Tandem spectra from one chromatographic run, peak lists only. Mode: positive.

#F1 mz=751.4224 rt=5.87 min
Vs [over 70%] at m/z 751.4217.
M [10 to 30%] at m/z 491.2568 / 501.2310 / 283.1494.
W [up to 10%] at m/z 492.2623 / 589.3615 / 127.0368 / 502.2311.

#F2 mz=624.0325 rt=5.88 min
Vs [over 70%] at m/z 622.0288.
M [10 to 30%] at m/z 540.0050.
W [up to 10%] at m/z 477.9879 / 558.0168 / 393.9689.

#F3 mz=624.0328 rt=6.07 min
Vs [over 70%] at m/z 622.0290.
M [10 to 30%] at m/z 540.0051.
W [up to 10%] at m/z 477.9878 / 558.0165 / 475.9948 / 393.9686 / 455.9880.

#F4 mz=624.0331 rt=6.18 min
Vs [over 70%] at m/z 622.0287.
M [10 to 30%] at m/z 540.0054.
W [up to 10%] at m/z 477.9877 / 558.0163 / 475.9941 / 393.9684.

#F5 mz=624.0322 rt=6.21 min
Vs [over 70%] at m/z 622.0282.
M [10 to 30%] at m/z 540.0042.
W [up to 10%] at m/z 477.9858 / 558.0141 / 475.9922.

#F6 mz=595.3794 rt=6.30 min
Vs [over 70%] at m/z 595.3782.
W [up to 10%] at m/z 335.2634.

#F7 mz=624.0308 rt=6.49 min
Vs [over 70%] at m/z 622.0286.
M [10 to 30%] at m/z 540.0048.
W [up to 10%] at m/z 477.9886 / 558.0127 / 475.9936 / 393.9719 / 455.9858 / 624.0344 / 331.9514.

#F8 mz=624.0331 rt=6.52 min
Vs [over 70%] at m/z 622.0290.
M [10 to 30%] at m/z 540.0047.
W [up to 10%] at m/z 558.0146 / 477.9877 / 455.9860 / 393.9689.

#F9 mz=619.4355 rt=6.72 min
Vs [over 70%] at m/z 619.4391 / 540.0060.
M [10 to 30%] at m/z 477.9880 / 558.0135 / 393.9685 / 415.9716 / 475.9896 / 413.9779 / 455.9831 / 289.9451.

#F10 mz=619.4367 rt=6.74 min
Vs [over 70%] at m/z 619.4382 / 540.0048.
S [30 to 70%] at m/z 477.9893 / 558.0172.
M [10 to 30%] at m/z 455.9855 / 393.9691 / 475.9921 / 415.9689 / 331.9531 / 413.9743.

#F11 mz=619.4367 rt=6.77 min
Vs [over 70%] at m/z 540.0054.
S [30 to 70%] at m/z 477.9861 / 558.0152 / 619.4388 / 475.9904 / 393.9695.
M [10 to 30%] at m/z 415.9709 / 353.9548 / 413.9738 / 455.9844.

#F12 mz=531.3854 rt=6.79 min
Vs [over 70%] at m/z 531.3853.
W [up to 10%] at m/z 528.7712 / 529.2717.

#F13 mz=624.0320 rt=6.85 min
Vs [over 70%] at m/z 622.0285.
M [10 to 30%] at m/z 540.0052.
W [up to 10%] at m/z 477.9887 / 393.9689 / 558.0149 / 331.9499 / 455.9862 / 475.9913.

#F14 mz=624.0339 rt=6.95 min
Vs [over 70%] at m/z 622.0289.
M [10 to 30%] at m/z 540.0050.
W [up to 10%] at m/z 558.0137 / 393.9683 / 477.9889 / 475.9923 / 331.9509.

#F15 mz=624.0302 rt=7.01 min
Vs [over 70%] at m/z 622.0284.
M [10 to 30%] at m/z 540.0038.
W [up to 10%] at m/z 477.9871 / 558.0150 / 393.9702 / 475.9939 / 455.9850 / 624.0309 / 331.9510.

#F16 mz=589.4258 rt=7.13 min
Vs [over 70%] at m/z 589.4275.
W [up to 10%] at m/z 589.3632.

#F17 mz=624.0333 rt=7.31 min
Vs [over 70%] at m/z 622.0294.
M [10 to 30%] at m/z 540.0052.
W [up to 10%] at m/z 477.9865 / 393.9698 / 475.9916 / 558.0134 / 413.9753 / 541.0102 / 455.9861.

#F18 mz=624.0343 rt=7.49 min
Vs [over 70%] at m/z 622.0285.
M [10 to 30%] at m/z 540.0049.
W [up to 10%] at m/z 477.9888 / 393.9690 / 558.0148 / 455.9855 / 475.9922.

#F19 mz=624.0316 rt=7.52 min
Vs [over 70%] at m/z 622.0281.
M [10 to 30%] at m/z 540.0037.
W [up to 10%] at m/z 558.0167 / 475.9923 / 477.9874 / 413.9768 / 393.9699 / 455.9851.

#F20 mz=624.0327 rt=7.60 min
Vs [over 70%] at m/z 622.0290.
M [10 to 30%] at m/z 540.0042.
W [up to 10%] at m/z 477.9862 / 558.0175 / 455.9867 / 475.9941 / 393.9691 / 331.9533 / 413.9756.

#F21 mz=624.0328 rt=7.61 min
Vs [over 70%] at m/z 622.0283.
M [10 to 30%] at m/z 540.0043.
W [up to 10%] at m/z 477.9868 / 455.9851 / 558.0153 / 624.0310 / 475.9924 / 415.9723 / 393.9701.

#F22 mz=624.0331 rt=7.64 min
Vs [over 70%] at m/z 622.0285.
M [10 to 30%] at m/z 540.0052.
W [up to 10%] at m/z 477.9860 / 393.9683 / 475.9938 / 558.0152.

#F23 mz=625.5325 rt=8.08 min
Vs [over 70%] at m/z 622.0286.
S [30 to 70%] at m/z 623.0296.
M [10 to 30%] at m/z 540.0073 / 477.9870.
W [up to 10%] at m/z 393.9698 / 413.9739 / 415.9700 / 558.0145 / 541.0089 / 475.9952.

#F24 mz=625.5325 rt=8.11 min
Vs [over 70%] at m/z 622.0281.
S [30 to 70%] at m/z 623.0309.
M [10 to 30%] at m/z 540.0076.
W [up to 10%] at m/z 455.9870 / 477.9876 / 541.0067 / 558.0155 / 415.9693 / 475.9929 / 147.1163.

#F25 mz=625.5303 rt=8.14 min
Vs [over 70%] at m/z 622.0284.
S [30 to 70%] at m/z 623.0289.
M [10 to 30%] at m/z 540.0025 / 477.9872 / 624.0300.
W [up to 10%] at m/z 331.9533 / 393.9674 / 541.0065 / 475.9904 / 558.0156.

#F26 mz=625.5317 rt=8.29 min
Vs [over 70%] at m/z 622.0270.
S [30 to 70%] at m/z 623.0297.
M [10 to 30%] at m/z 540.0045.
W [up to 10%] at m/z 624.0309 / 477.9892 / 393.9673 / 558.0168 / 475.9908 / 541.0092 / 625.5297.

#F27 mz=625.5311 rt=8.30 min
Vs [over 70%] at m/z 622.0275.
S [30 to 70%] at m/z 623.0306.
M [10 to 30%] at m/z 540.0015.
W [up to 10%] at m/z 477.9877 / 558.0127 / 541.0076 / 331.9514 / 393.9662 / 147.1140 / 415.9697.

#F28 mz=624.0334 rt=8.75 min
Vs [over 70%] at m/z 622.0287.
M [10 to 30%] at m/z 540.0051.
W [up to 10%] at m/z 477.9890 / 558.0141 / 475.9900 / 393.9684 / 415.9690 / 624.0363 / 455.9849.

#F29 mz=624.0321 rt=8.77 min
Vs [over 70%] at m/z 622.0286.
M [10 to 30%] at m/z 540.0035.
W [up to 10%] at m/z 393.9689 / 477.9877 / 558.0150 / 475.9924 / 455.9872.

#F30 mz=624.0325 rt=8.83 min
Vs [over 70%] at m/z 622.0288.
M [10 to 30%] at m/z 540.0042.
W [up to 10%] at m/z 477.9883 / 558.0164 / 455.9843 / 393.9688 / 475.9899.

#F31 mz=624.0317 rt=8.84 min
Vs [over 70%] at m/z 622.0289.
M [10 to 30%] at m/z 540.0040.
W [up to 10%] at m/z 477.9863 / 393.9675 / 558.0157 / 475.9923.

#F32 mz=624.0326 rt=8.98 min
Vs [over 70%] at m/z 622.0286.
M [10 to 30%] at m/z 540.0038.
W [up to 10%] at m/z 477.9883 / 558.0159 / 475.9931 / 455.9857 / 393.9691.

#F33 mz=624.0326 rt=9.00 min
Vs [over 70%] at m/z 622.0287.
M [10 to 30%] at m/z 540.0043.
W [up to 10%] at m/z 477.9888 / 558.0152 / 393.9688.

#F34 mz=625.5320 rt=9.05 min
Vs [over 70%] at m/z 622.0283 / 623.0314.
M [10 to 30%] at m/z 540.0038 / 541.0090.
W [up to 10%] at m/z 173.1280 / 413.9722 / 475.9922 / 159.1122 / 477.9895 / 393.9694.

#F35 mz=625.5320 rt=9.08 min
Vs [over 70%] at m/z 622.0284.
S [30 to 70%] at m/z 623.0316.
M [10 to 30%] at m/z 540.0016 / 624.0287 / 477.9858.
W [up to 10%] at m/z 147.1133 / 558.0152 / 125.9883 / 311.9436 / 159.1157.

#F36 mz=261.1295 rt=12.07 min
Vs [over 70%] at m/z 261.1298.
W [up to 10%] at m/z 259.1174 / 189.0859.

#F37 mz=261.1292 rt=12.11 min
Vs [over 70%] at m/z 261.1296.
W [up to 10%] at m/z 189.0922 / 179.1057.

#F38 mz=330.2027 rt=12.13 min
Vs [over 70%] at m/z 165.1119.
S [30 to 70%] at m/z 124.0858 / 207.1221.
M [10 to 30%] at m/z 230.1372 / 148.0847 / 166.0960 / 166.1140.
W [up to 10%] at m/z 208.1257 / 125.0875 / 231.1238.

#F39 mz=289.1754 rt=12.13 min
Vs [over 70%] at m/z 166.0957.
S [30 to 70%] at m/z 124.0853.
M [10 to 30%] at m/z 190.0947 / 148.0855 / 125.0692 / 165.1117 / 231.1245 / 207.1236.
W [up to 10%] at m/z 167.0986 / 149.0898.

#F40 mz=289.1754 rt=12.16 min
Vs [over 70%] at m/z 165.1114 / 124.0858.
S [30 to 70%] at m/z 166.0960 / 148.0844.
M [10 to 30%] at m/z 189.1110 / 190.0973.
W [up to 10%] at m/z 125.0881 / 231.1216 / 167.0994 / 230.1389.

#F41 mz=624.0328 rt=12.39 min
Vs [over 70%] at m/z 622.0286.
M [10 to 30%] at m/z 540.0049.
W [up to 10%] at m/z 477.9867 / 393.9685 / 475.9914 / 558.0148.

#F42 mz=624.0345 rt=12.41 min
Vs [over 70%] at m/z 622.0286.
M [10 to 30%] at m/z 540.0051.
W [up to 10%] at m/z 558.0154 / 477.9882 / 475.9912 / 455.9834.

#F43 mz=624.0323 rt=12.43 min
Vs [over 70%] at m/z 622.0284.
M [10 to 30%] at m/z 540.0048.
W [up to 10%] at m/z 477.9879 / 558.0148 / 393.9698 / 475.9912.

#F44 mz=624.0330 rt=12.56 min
Vs [over 70%] at m/z 622.0282.
M [10 to 30%] at m/z 540.0046.
W [up to 10%] at m/z 477.9875 / 558.0139 / 455.9840 / 393.9680 / 475.9911.

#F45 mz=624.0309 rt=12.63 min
Vs [over 70%] at m/z 622.0286.
M [10 to 30%] at m/z 540.0035.
W [up to 10%] at m/z 477.9870 / 558.0150 / 475.9926.

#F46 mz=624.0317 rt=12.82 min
Vs [over 70%] at m/z 622.0288.
M [10 to 30%] at m/z 540.0049.
W [up to 10%] at m/z 477.9872 / 558.0136 / 475.9905 / 393.9669.

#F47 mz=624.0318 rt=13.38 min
Vs [over 70%] at m/z 622.0286.
M [10 to 30%] at m/z 540.0048.
W [up to 10%] at m/z 477.9877 / 558.0138.

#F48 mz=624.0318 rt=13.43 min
Vs [over 70%] at m/z 622.0285.
M [10 to 30%] at m/z 540.0041.
W [up to 10%] at m/z 477.9872 / 558.0137 / 393.9691 / 413.9740 / 455.9839 / 475.9919.

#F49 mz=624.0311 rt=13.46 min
Vs [over 70%] at m/z 622.0289.
M [10 to 30%] at m/z 540.0045.
W [up to 10%] at m/z 477.9875 / 558.0137 / 393.9688 / 475.9914.

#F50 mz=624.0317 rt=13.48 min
Vs [over 70%] at m/z 622.0286.
M [10 to 30%] at m/z 540.0042.
W [up to 10%] at m/z 477.9894 / 558.0131 / 393.9683 / 475.9920.

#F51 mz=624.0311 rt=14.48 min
Vs [over 70%] at m/z 622.0286.
M [10 to 30%] at m/z 540.0035.
W [up to 10%] at m/z 558.0136 / 477.9859 / 475.9915 / 393.9677.

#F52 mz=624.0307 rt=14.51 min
Vs [over 70%] at m/z 622.0279.
M [10 to 30%] at m/z 540.0042.
W [up to 10%] at m/z 477.9873 / 558.0135 / 393.9682 / 455.9847 / 624.0316 / 475.9904.

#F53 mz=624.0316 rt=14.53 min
Vs [over 70%] at m/z 622.0287.
M [10 to 30%] at m/z 540.0041.
W [up to 10%] at m/z 477.9878 / 558.0146 / 475.9911 / 393.9670 / 455.9837 / 624.0303.

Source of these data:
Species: Solanum lycopersicum
Mass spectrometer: maXis
Method: maXis QTOF, C18, positive mode
Material: worm-damaged petiole
Dataset: 3D Nightshade MaXis
Repository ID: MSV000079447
